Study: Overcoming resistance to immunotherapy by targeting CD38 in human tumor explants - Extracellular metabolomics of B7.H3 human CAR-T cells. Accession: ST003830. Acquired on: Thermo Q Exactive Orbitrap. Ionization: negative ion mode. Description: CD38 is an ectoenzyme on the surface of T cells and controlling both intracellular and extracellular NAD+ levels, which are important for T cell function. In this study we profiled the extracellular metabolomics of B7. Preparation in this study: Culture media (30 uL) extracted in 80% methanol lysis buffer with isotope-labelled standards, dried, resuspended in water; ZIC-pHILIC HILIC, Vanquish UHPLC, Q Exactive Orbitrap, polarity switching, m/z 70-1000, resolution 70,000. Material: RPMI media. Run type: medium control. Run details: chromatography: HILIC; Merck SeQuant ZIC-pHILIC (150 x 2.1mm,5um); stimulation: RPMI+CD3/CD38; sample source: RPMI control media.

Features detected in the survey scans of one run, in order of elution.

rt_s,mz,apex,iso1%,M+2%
143,163.062,4.1e5,-,-
143,148.051,3.6e5,-,-
143,191.082,3.3e5,-,-
143,108.045,3.3e5,-,-
144,149.035,2.9e6,9,-
144,213.963,8.1e5,-,-
144,145.014,5.5e5,-,-
144,135.061,5.5e5,-,-
144,177.075,3.1e5,-,-
146,112.985,2.0e6,-,-
146,125.024,1.8e6,8,-
147,116.907,1.7e6,-,-
147,152.035,4.9e5,-,-
147,122.024,4.1e5,-,-
148,176.071,2.6e6,-,-
148,229.023,4.3e5,-,-
149,125.024,2.4e6,6,-
149,199.007,2.1e6,8,-
149,136.053,5.0e5,-,-
149,135.052,4.5e5,-,-
151,116.907,2.6e6,-,-
151,118.904,2.4e6,-,-
151,149.001,1.8e6,-,-
151,160.897,1.1e6,-,-
151,162.894,1.0e6,-,-
151,120.901,9.0e5,-,-
151,151.040,5.8e5,-,-
151,135.051,5.2e5,-,-
151,113.024,4.6e5,-,-
151,138.019,4.4e5,-,-
151,164.891,3.6e5,-,-
153,137.024,3.3e5,-,-
153,143.035,2.9e5,-,-
154,228.033,6.0e5,-,-
155,171.012,3.0e6,7,4
156,82.041,6.3e5,-,-
156,95.025,5.9e5,-,-
156,107.025,5.8e5,-,-
156,83.025,4.4e5,-,-
156,81.046,3.5e5,-,-
156,97.040,3.1e5,-,-
158,180.033,6.7e5,-,-
158,241.073,6.4e5,12,-
159,171.067,2.7e6,-,-
159,109.040,2.5e6,-,-
159,118.041,2.5e6,-,-
159,172.958,2.4e6,-,-
159,122.036,2.4e6,-,-
159,131.036,2.3e6,-,-
159,133.052,2.2e6,-,-
159,157.052,2.2e6,-,-
159,134.036,2.2e6,-,-
159,175.062,2.2e6,-,-
159,130.041,2.1e6,-,-
159,232.924,1.8e6,-,-
159,136.051,1.8e6,-,-
159,120.056,1.7e6,-,-
159,159.067,1.7e6,-,-
159,147.067,1.5e6,-,-
159,162.067,1.4e6,-,-
159,189.078,1.3e6,-,-
159,186.078,1.2e6,-,-
159,150.067,1.2e6,-,-
159,154.947,1.1e6,-,-
159,119.025,1.1e6,-,-
159,177.078,1.1e6,-,-
159,187.062,1.1e6,-,-
159,160.051,9.6e5,-,-
159,161.046,9.0e5,-,-
159,201.078,8.9e5,-,-
159,198.078,8.8e5,-,-
159,105.046,8.7e5,-,-
159,133.041,8.7e5,-,-
159,200.093,8.5e5,-,-
159,214.073,8.2e5,-,-
159,124.051,7.4e5,-,-
159,173.083,7.0e5,-,-
159,174.067,6.5e5,-,-
159,228.089,6.4e5,-,-
159,184.062,6.1e5,-,-
159,165.055,6.1e5,-,-
159,173.046,6.1e5,-,-
159,241.083,5.6e5,-,-
159,210.078,5.5e5,-,-
159,185.082,5.3e5,-,-
159,179.046,5.2e5,-,-
159,199.062,4.7e5,-,-
159,183.067,4.5e5,-,-
159,139.051,4.5e5,-,-
159,182.082,4.3e5,-,-
159,212.094,4.3e5,-,-
159,226.073,4.0e5,-,-
159,237.088,3.9e5,-,-
159,196.062,3.7e5,-,-
159,110.036,3.7e5,-,-
159,267.099,3.7e5,-,-
159,192.075,3.6e5,-,-
159,123.020,3.6e5,-,-
159,176.046,3.5e5,-,-
159,242.104,3.5e5,-,-
